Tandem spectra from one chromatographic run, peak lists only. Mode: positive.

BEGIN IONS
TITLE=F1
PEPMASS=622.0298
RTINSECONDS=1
289.942 1
290.929 1
311.948 1
331.950 2
333.949 1
351.959 1
353.956 1
393.972 2
395.966 1
413.975 2
415.973 2
455.988 2
457.982 1
475.993 3
477.990 5
478.988 1
540.007 12
541.009 1
558.017 4
622.030 100
END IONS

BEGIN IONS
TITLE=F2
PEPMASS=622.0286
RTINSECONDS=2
289.944 1
291.937 1
292.926 1
331.952 1
351.962 1
353.957 1
393.968 2
413.978 1
415.975 1
455.989 2
457.982 1
475.991 2
477.990 4
540.006 10
541.005 2
558.016 4
622.029 100
END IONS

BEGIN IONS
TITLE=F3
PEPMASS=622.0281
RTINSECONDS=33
267.946 1
269.937 1
287.951 1
289.947 2
290.007 1
290.921 1
331.949 1
351.966 1
371.977 1
393.967 2
413.979 2
415.974 1
455.994 2
475.990 2
477.989 3
478.957 1
540.003 10
541.003 1
558.022 3
622.029 100
END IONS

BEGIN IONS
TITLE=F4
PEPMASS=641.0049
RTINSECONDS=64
145.050 13
204.887 10
509.109 9
518.003 7
538.016 14
546.099 8
561.995 6
582.024 7
586.041 11
588.996 9
602.029 100
603.022 18
604.014 7
604.065 4
622.032 13
END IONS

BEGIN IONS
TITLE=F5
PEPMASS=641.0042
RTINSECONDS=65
271.934 17
309.079 18
371.974 10
375.027 8
379.962 19
416.908 10
417.980 11
447.095 13
454.840 11
455.986 16
488.835 17
496.970 6
539.741 12
540.019 9
577.926 13
582.032 22
595.477 11
600.071 7
602.020 100
602.199 6
603.013 20
604.000 9
622.033 25
631.489 12
636.006 9
638.003 9
640.999 52
END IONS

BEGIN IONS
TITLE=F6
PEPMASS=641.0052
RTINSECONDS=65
240.983 7
291.969 26
303.040 9
308.986 12
355.030 10
374.023 13
393.962 13
401.274 16
441.028 14
455.996 7
463.003 7
468.828 14
488.942 7
511.875 12
517.932 6
518.003 21
520.007 10
542.001 10
562.016 12
579.197 7
579.987 10
599.954 9
601.892 12
602.021 100
602.150 7
603.692 8
604.033 8
639.420 10
END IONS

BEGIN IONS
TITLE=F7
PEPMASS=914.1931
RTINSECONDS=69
146.998 5
176.036 5
291.082 4
291.153 9
293.173 100
294.182 11
295.113 4
296.196 5
296.244 4
466.908 5
469.908 4
520.406 3
540.387 3
542.162 3
559.008 3
583.246 4
596.738 4
612.148 4
622.039 6
644.014 33
645.008 4
650.036 5
722.974 5
806.974 4
END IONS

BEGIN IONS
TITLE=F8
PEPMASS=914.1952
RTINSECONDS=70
209.031 7
268.074 5
274.960 4
279.115 4
291.155 3
292.159 5
293.172 100
294.172 12
295.182 3
332.224 5
376.893 6
420.056 3
470.183 5
520.863 5
521.906 5
566.745 4
606.880 4
644.008 15
645.011 7
646.658 4
679.996 7
695.943 5
747.852 5
752.980 4
774.836 4
825.242 3
870.892 3
END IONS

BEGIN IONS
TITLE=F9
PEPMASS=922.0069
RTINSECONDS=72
199.053 12
269.921 8
303.114 4
353.960 9
375.069 6
429.951 7
458.967 11
471.026 9
527.988 9
622.041 8
639.396 8
644.003 6
649.030 9
656.907 12
677.987 10
713.884 7
723.982 8
735.011 6
738.879 6
767.378 6
922.013 100
END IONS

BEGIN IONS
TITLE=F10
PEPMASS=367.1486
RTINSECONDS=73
136.074 10
155.873 11
156.102 100
158.984 6
186.051 10
204.107 6
206.040 9
260.079 8
279.866 7
282.026 12
292.162 7
303.141 15
307.121 10
321.143 9
END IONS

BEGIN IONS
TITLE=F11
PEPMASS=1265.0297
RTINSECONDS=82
310.072 15
488.813 10
522.043 11
576.543 12
644.011 100
645.014 31
649.432 10
699.876 10
808.733 7
815.481 5
837.700 14
864.615 5
984.937 14
997.788 13
1028.497 9
1032.175 10
1175.788 8
1216.348 9
END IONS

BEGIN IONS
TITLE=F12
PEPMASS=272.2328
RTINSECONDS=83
100.113 100
146.965 13
155.040 13
159.087 13
174.897 10
209.160 16
209.181 14
209.266 4
212.118 11
227.179 50
228.183 25
END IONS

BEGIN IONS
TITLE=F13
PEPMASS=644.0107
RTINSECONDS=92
164.080 15
175.078 16
266.934 16
353.103 10
361.109 21
414.975 9
453.996 16
457.837 14
460.675 11
467.013 5
475.049 9
519.008 10
519.986 5
534.029 13
538.014 19
562.032 21
565.876 11
582.035 14
593.983 10
602.020 100
602.091 11
602.937 7
603.038 29
618.952 6
619.925 7
619.973 17
639.970 19
644.020 82
END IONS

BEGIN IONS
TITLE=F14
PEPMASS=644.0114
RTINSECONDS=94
278.905 10
293.862 8
332.006 9
352.949 8
416.830 6
433.991 6
435.021 6
472.693 10
480.017 12
518.002 11
540.009 13
583.123 7
584.927 4
600.044 11
602.034 48
602.085 7
602.425 7
603.038 10
622.032 9
637.974 4
640.998 10
644.014 100
END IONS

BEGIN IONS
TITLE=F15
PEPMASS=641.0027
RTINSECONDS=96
130.980 7
295.038 13
311.942 4
346.962 6
415.035 5
514.803 9
518.010 10
538.004 9
540.012 16
541.032 5
562.023 10
580.737 6
582.019 8
602.023 100
602.095 10
603.045 6
603.456 5
604.008 5
622.010 9
636.771 4
637.985 6
641.001 48
END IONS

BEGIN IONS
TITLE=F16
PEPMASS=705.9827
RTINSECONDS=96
274.933 11
322.941 10
373.235 5
393.966 6
400.849 6
431.899 14
468.568 14
520.976 4
568.084 8
568.833 13
582.023 11
595.117 10
601.302 7
602.036 29
602.988 4
603.014 7
612.996 10
621.985 8
622.042 4
623.004 8
644.006 100
645.036 4
657.993 8
659.973 8
685.922 10
686.974 13
705.975 97
END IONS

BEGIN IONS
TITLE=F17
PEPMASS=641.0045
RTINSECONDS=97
207.067 12
228.970 8
331.003 19
373.944 19
398.854 11
414.105 12
455.983 8
472.961 12
500.000 8
500.849 11
501.811 8
506.673 12
520.872 11
527.080 11
540.013 7
541.949 15
541.986 7
562.008 16
577.054 9
585.798 6
599.212 10
599.972 8
601.956 10
602.025 100
603.018 19
604.008 8
616.208 9
619.961 6
END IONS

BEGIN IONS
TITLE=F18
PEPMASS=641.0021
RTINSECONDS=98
168.003 6
209.090 4
289.956 6
300.987 15
368.942 6
392.824 6
393.850 5
409.142 6
410.980 6
440.938 7
455.989 14
461.715 5
519.056 6
553.179 3
582.019 8
583.028 5
593.179 4
602.027 100
603.012 11
622.019 8
631.979 10
640.996 4
END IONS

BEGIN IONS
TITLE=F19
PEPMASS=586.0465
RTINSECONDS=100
125.997 20
205.981 15
227.984 21
250.003 9
276.859 11
282.973 9
300.016 7
330.941 17
332.083 9
391.982 27
393.972 13
401.147 10
415.794 5
433.987 12
455.968 12
476.001 26
476.992 11
496.002 7
504.058 15
558.018 100
558.990 11
559.023 9
586.046 15
END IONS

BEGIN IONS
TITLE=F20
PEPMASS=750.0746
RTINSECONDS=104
129.053 100
220.181 8
224.956 8
235.024 8
352.029 10
385.802 14
507.943 15
557.892 8
582.010 8
602.015 36
603.011 12
622.041 14
644.031 9
659.971 21
685.980 19
686.957 8
695.941 17
696.946 10
697.490 8
697.931 8
699.338 11
705.855 9
705.981 57
706.989 10
707.996 9
711.924 19
714.984 8
715.986 11
END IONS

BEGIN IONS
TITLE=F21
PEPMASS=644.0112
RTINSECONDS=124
120.979 12
140.090 9
214.917 13
337.092 7
389.099 7
412.922 7
415.975 6
435.974 5
459.978 4
475.960 4
509.701 9
533.152 5
538.012 9
541.017 8
555.313 10
582.024 18
597.951 7
600.281 4
601.152 8
602.020 100
603.027 18
604.494 3
612.236 3
639.979 21
641.057 9
644.018 76
END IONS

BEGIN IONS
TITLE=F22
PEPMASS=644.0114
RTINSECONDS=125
209.080 10
244.913 9
296.860 9
310.975 16
316.945 7
332.998 8
405.908 12
474.951 14
482.722 16
489.945 11
531.147 11
563.048 9
579.946 10
600.972 14
602.028 47
603.019 9
619.967 8
637.960 10
639.947 8
644.020 100
END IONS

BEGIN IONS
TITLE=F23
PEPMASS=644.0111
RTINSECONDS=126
280.952 12
290.001 15
312.192 13
320.897 10
370.910 8
393.958 6
420.984 8
426.196 9
466.906 9
499.998 19
518.003 22
538.007 14
539.021 11
539.995 7
580.957 10
582.021 23
600.856 13
600.933 5
601.963 7
602.028 90
603.014 17
603.093 9
605.023 8
622.028 9
637.973 6
641.933 12
644.010 100
END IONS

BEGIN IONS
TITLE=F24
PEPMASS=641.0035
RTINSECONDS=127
198.954 15
297.106 12
380.839 7
400.139 8
416.359 7
456.781 13
470.982 7
477.981 8
480.757 7
480.900 7
496.709 5
509.018 15
510.752 9
512.784 5
518.001 9
538.031 10
562.038 10
579.765 5
582.007 8
592.909 11
599.929 10
601.961 10
602.021 100
603.018 10
618.962 7
619.994 11
637.997 10
640.995 29
END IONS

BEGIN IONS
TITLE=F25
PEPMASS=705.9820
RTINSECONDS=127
172.034 9
186.019 15
324.035 11
340.688 12
417.182 18
431.050 10
431.916 9
457.938 14
478.929 17
497.109 9
511.130 11
518.145 13
529.955 13
533.950 9
540.790 9
549.871 9
582.028 16
602.020 23
603.011 16
612.910 12
622.015 15
622.040 20
637.983 14
640.046 13
644.011 48
645.008 10
685.970 20
705.989 100
END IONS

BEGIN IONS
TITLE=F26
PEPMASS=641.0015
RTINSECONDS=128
118.983 6
294.994 10
304.105 10
309.807 5
351.138 5
356.186 6
362.907 9
386.857 7
414.957 8
421.922 7
425.827 8
430.222 8
454.002 5
474.812 11
478.997 6
517.986 21
518.271 6
529.168 5
533.209 6
538.004 11
539.994 14
561.995 6
562.039 7
597.070 5
602.028 100
603.032 23
604.029 7
620.941 8
END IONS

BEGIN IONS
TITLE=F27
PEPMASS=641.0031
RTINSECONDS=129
234.040 8
245.959 8
310.000 13
312.926 7
320.998 16
355.023 6
372.948 10
388.947 6
435.979 7
472.805 7
479.833 9
501.168 9
502.008 11
511.896 8
511.945 6
518.002 18
518.997 11
519.970 7
540.033 9
542.007 6
579.940 8
582.015 24
601.906 7
602.029 100
603.066 8
622.034 18
636.207 6
641.003 18
END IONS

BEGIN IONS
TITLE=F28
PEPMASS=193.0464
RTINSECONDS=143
106.069 35
107.058 6
124.020 32
134.061 15
135.043 87
139.006 19
139.029 10
149.047 22
149.082 84
150.090 100
151.096 27
174.084 23
176.042 12
182.080 14
191.156 19
END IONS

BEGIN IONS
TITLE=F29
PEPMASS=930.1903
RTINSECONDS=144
127.056 16
175.035 6
250.812 9
296.853 10
305.138 13
309.166 100
310.170 42
395.488 16
493.979 6
530.084 10
542.792 7
544.906 5
559.150 10
574.114 12
644.004 8
650.848 9
679.074 12
708.096 12
745.754 10
746.282 9
753.866 9
817.565 7
847.896 12
862.897 13
END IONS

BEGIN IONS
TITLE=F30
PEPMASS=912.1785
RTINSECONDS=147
220.054 10
287.154 12
291.157 100
292.161 8
293.164 13
293.184 15
295.194 11
331.214 10
411.177 6
417.115 11
447.131 16
496.904 7
520.022 8
547.027 6
564.653 9
584.474 10
600.674 9
609.802 7
622.036 6
644.013 20
645.005 10
707.146 9
737.009 9
759.736 6
759.876 11
765.040 8
789.153 8
852.277 7
END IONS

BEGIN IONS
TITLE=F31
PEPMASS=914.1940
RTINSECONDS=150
290.152 4
291.107 4
291.157 67
292.163 23
293.174 100
294.181 25
295.187 6
296.040 4
309.164 5
358.099 4
405.127 5
437.132 4
455.026 4
462.486 7
507.987 4
599.964 6
607.897 3
621.138 3
622.054 7
644.012 66
645.005 10
655.153 4
705.959 4
719.201 4
724.629 4
809.887 4
816.172 4
837.604 3
END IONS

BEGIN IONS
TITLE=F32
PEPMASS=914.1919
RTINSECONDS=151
172.103 6
275.162 7
289.136 4
291.156 62
292.162 6
293.171 100
294.175 20
295.149 3
296.163 5
323.053 5
333.209 5
349.078 5
369.877 3
509.131 3
533.142 5
533.230 4
575.738 4
581.275 4
640.829 4
644.005 53
644.226 3
719.095 3
724.922 3
726.309 3
910.250 6
END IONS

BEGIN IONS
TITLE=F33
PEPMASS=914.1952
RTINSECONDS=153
165.104 6
175.034 4
291.159 49
292.159 9
293.091 3
293.171 100
294.021 4
294.175 19
301.092 3
301.138 4
447.001 5
477.524 6
481.093 6
560.983 4
575.663 5
583.097 6
597.174 4
633.070 5
644.010 37
645.027 5
646.014 3
699.309 4
725.013 5
734.102 4
743.225 6
779.867 3
863.713 4
END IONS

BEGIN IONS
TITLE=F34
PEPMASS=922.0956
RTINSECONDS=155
237.100 4
279.102 7
293.180 6
300.971 6
301.013 4
301.074 100
302.076 14
303.066 17
309.180 6
325.049 5
382.120 6
392.128 4
447.101 8
486.905 5
515.153 4
553.150 8
579.233 6
597.237 4
598.684 5
632.047 6
639.940 4
644.043 6
679.166 5
713.908 5
784.227 4
786.159 8
789.982 4
790.048 6
END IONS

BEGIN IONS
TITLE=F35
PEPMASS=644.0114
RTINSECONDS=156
131.958 13
186.962 16
247.132 12
268.983 11
269.165 11
290.010 12
301.059 13
309.986 17
367.136 19
397.204 14
459.058 14
466.119 11
466.876 10
472.072 11
474.097 14
477.021 11
477.991 14
480.978 14
484.077 14
537.997 26
542.006 14
562.006 20
582.020 17
602.024 100
619.942 11
633.083 12
639.999 14
641.998 10
END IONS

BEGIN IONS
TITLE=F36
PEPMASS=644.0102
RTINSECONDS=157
102.968 11
143.009 12
162.057 22
212.913 12
285.042 9
293.030 13
304.061 15
311.075 12
317.100 12
353.997 14
373.960 9
374.142 12
376.250 11
390.022 16
395.027 11
506.569 10
518.007 12
540.007 16
561.993 14
579.128 11
582.987 11
601.298 10
602.025 100
603.042 13
619.995 15
626.179 9
637.970 9
644.016 46
END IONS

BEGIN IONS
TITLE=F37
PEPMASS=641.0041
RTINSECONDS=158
123.996 9
167.091 7
190.045 9
199.104 10
202.010 9
268.081 7
300.975 11
309.076 9
309.987 10
311.002 7
317.992 6
323.057 5
331.088 6
368.922 5
370.920 6
411.188 5
469.153 5
481.103 10
488.865 8
510.910 9
527.090 5
560.535 7
562.022 7
578.914 5
584.233 6
601.948 5
602.023 100
603.028 15
END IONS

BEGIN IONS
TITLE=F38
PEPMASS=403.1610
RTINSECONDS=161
105.033 8
122.005 7
125.080 8
133.969 6
146.081 6
159.972 8
171.120 6
178.052 10
187.054 5
191.055 7
213.074 14
214.076 8
220.051 5
220.100 100
221.083 4
221.107 12
222.082 9
224.068 6
237.034 6
237.050 6
259.068 6
269.159 8
288.140 7
295.062 9
299.967 10
311.990 8
315.113 9
END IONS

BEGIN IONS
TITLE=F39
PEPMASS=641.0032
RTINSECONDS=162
117.067 8
213.074 11
213.119 5
328.000 9
330.011 8
334.069 11
345.104 5
365.166 7
380.973 8
412.964 5
429.192 11
439.072 5
443.181 6
449.146 6
487.056 11
490.135 8
499.981 5
534.072 5
535.094 5
539.614 10
540.001 7
582.034 5
583.015 5
583.183 7
600.978 6
602.027 100
604.026 6
637.994 7
END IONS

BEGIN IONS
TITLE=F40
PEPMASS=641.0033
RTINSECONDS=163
145.063 9
305.055 6
307.115 6
349.091 6
350.960 12
371.167 7
402.010 6
469.098 7
472.079 6
473.985 8
479.173 8
481.932 6
498.998 9
518.017 13
522.000 6
533.247 11
540.029 6
544.868 9
582.026 10
599.108 8
600.945 8
601.177 5
602.024 100
603.006 8
604.064 5
622.027 12
627.079 7
641.002 22
END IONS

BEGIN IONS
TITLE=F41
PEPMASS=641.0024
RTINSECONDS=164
291.099 6
304.906 9
314.096 6
318.997 6
320.969 7
328.918 5
357.045 8
415.961 6
422.981 8
423.209 6
429.102 5
436.055 6
440.022 5
441.147 9
477.977 5
518.013 8
518.630 5
529.130 5
542.041 5
582.020 11
602.022 100
603.014 13
606.255 5
610.712 9
616.972 5
620.209 5
620.278 5
641.010 8
END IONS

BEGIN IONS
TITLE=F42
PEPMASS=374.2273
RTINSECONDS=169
100.973 15
123.993 7
143.127 13
144.097 9
145.067 18
158.087 8
158.118 100
159.120 17
163.032 11
203.079 13
217.048 12
224.115 17
231.153 12
238.860 9
241.933 15
270.983 22
271.204 11
272.207 13
283.951 14
284.091 11
309.771 9
313.093 9
317.157 11
END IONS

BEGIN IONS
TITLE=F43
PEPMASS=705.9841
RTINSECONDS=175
168.073 10
195.104 16
207.063 11
227.056 11
324.186 23
325.189 12
380.130 12
403.105 11
425.974 11
437.028 12
454.154 9
456.506 14
488.834 9
523.166 10
538.028 9
584.835 11
602.027 12
603.027 9
606.896 8
622.034 8
623.628 8
629.000 12
644.009 100
644.979 10
645.005 15
686.986 11
696.436 13
705.981 71
END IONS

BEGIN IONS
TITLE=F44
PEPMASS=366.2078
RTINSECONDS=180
110.073 6
116.079 7
125.108 4
135.064 5
136.070 3
144.101 13
148.076 10
166.063 12
167.061 4
208.097 100
209.100 14
220.108 10
223.165 4
233.142 7
279.149 5
281.155 3
309.160 9
310.163 11
END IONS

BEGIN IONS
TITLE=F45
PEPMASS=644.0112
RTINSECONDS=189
106.047 26
126.051 16
151.119 14
213.118 21
280.008 22
309.951 19
310.178 23
319.105 12
330.097 17
348.911 14
351.963 21
373.955 21
404.928 15
415.187 12
452.130 14
479.995 14
517.953 11
517.997 12
522.044 12
540.029 13
563.019 13
582.028 29
583.032 19
602.014 100
602.092 14
603.018 41
639.976 17
644.015 65
END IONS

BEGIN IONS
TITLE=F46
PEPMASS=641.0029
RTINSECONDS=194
160.907 11
162.064 13
188.039 11
258.985 8
286.930 9
311.934 8
312.191 13
331.103 7
353.212 10
378.312 8
391.052 9
409.081 17
427.110 8
469.229 8
474.826 9
483.170 9
518.000 11
521.270 10
527.241 12
536.021 8
540.004 11
561.079 13
582.006 15
592.257 8
602.021 100
603.040 8
619.974 8
622.025 11
END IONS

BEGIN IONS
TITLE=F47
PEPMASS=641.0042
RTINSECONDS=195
148.102 8
274.146 8
285.139 12
290.978 9
299.114 7
309.988 12
320.989 15
324.999 12
339.050 7
350.129 9
400.160 7
453.130 10
455.990 7
457.265 8
476.863 7
477.209 7
477.969 9
518.989 9
582.021 17
583.005 7
584.130 7
601.973 9
602.029 100
602.330 10
603.032 24
622.034 10
637.979 7
641.010 23
END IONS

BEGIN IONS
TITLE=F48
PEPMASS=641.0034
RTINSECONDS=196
177.108 12
179.002 16
224.131 14
248.983 11
274.032 22
319.185 11
330.987 15
338.234 22
357.092 14
357.169 13
371.988 14
381.215 15
435.123 14
476.251 13
518.002 13
526.739 20
544.750 14
558.025 17
574.773 15
578.256 11
582.022 11
592.382 15
598.188 14
601.922 15
602.020 100
603.022 30
604.062 13
640.997 34
END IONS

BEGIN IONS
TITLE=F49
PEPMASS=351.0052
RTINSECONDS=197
158.119 100
177.075 14
189.889 11
202.106 6
239.083 11
247.057 14
250.909 10
254.820 14
256.184 7
268.144 18
273.172 17
279.142 8
283.189 10
298.804 6
315.131 13
318.093 7
327.216 13
336.169 14
END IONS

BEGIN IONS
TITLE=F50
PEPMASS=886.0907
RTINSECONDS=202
217.046 14
265.068 96
266.079 13
266.144 12
288.058 26
328.093 16
353.046 11
359.002 10
377.210 14
377.460 15
394.921 11
407.121 14
419.155 15
421.119 16
439.137 13
581.227 10
601.976 19
609.068 10
618.839 10
644.006 100
649.039 13
706.707 10
729.714 11
732.974 11
733.979 13
785.298 10
820.151 11
846.154 11
END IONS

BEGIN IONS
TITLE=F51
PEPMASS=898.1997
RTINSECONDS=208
218.122 6
219.117 4
277.179 100
278.139 10
278.182 23
622.045 4
644.014 20
671.179 3
END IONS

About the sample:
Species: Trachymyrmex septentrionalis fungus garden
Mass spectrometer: maXis
Study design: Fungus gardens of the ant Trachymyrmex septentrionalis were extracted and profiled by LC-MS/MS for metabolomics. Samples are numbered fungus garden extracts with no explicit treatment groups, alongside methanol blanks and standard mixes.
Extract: DCM:MeOH 2:1
Material: fungus garden
Method: C18 UHPLC, maXis Q-TOF ESI
Dataset: 20180213 NSF FGA metadata MassIVE
